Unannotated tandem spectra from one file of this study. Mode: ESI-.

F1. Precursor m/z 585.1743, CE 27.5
61.9883 100
59.0137 11
387.1099 6
585.1766 4
89.0244 4
85.0294 4
71.0138 3

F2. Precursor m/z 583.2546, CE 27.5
59.0138 100

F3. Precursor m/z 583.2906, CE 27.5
59.0138 100

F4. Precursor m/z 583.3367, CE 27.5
61.9883 100

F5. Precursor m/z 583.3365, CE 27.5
61.9883 100

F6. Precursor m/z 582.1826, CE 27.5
61.9883 100

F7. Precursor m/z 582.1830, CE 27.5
61.9883 100
467.1708 26
114.0561 10
59.0138 4

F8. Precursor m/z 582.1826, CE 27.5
61.9883 100
59.0138 4

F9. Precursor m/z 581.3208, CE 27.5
61.9883 100

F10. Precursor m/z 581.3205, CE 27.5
61.9883 100

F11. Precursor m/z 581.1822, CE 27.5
581.1821 100
78.9590 97
196.8947 45
179.8922 38
115.9208 36
116.9285 31
152.9959 27
180.9002 27
236.9261 25
178.8842 14
171.0063 13
99.9257 13
235.9180 12
310.9622 10

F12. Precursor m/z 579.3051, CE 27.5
61.9883 100

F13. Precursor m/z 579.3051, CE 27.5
61.9883 100

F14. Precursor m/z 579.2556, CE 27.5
191.0561 100
353.0877 12
85.0295 7
125.0245 5
96.9601 3
161.0238 3

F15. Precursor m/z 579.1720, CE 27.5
579.1686 100
287.1652 90
59.0138 41
243.1753 35
399.1082 25
123.0453 20
71.0138 20
149.0245 18
89.0244 17
132.0581 16
249.0767 16
234.0532 15
167.0349 15
564.1481 12

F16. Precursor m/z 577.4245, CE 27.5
277.2171 100
577.4240 61
278.2210 6

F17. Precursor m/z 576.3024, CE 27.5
61.9883 100

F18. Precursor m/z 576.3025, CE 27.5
61.9883 100

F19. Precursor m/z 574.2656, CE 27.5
61.9883 100
59.0137 11

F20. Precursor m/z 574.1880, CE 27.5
78.9591 100
152.9960 55
574.1866 42
196.8948 30
179.8923 26
277.2169 20
99.9259 15
115.9209 14
538.1653 13
61.9882 12
141.9606 11
556.1757 10
180.9005 9
116.9283 7

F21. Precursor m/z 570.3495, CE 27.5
61.9883 100

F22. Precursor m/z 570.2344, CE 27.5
61.9883 100

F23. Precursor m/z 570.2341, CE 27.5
61.9883 100

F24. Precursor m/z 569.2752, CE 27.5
59.0138 100
187.0392 5
61.9882 5
123.0087 5
221.0827 5
202.0638 3

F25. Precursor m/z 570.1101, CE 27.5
61.9883 100

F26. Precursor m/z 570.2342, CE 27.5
61.9883 100

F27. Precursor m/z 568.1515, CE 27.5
61.9883 100

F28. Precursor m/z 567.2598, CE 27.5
59.0138 100

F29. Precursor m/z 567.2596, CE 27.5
59.0138 100

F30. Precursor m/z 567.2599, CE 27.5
59.0138 100

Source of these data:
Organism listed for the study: Zanthoxylum armatum
Acquired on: Q Exactive
Title: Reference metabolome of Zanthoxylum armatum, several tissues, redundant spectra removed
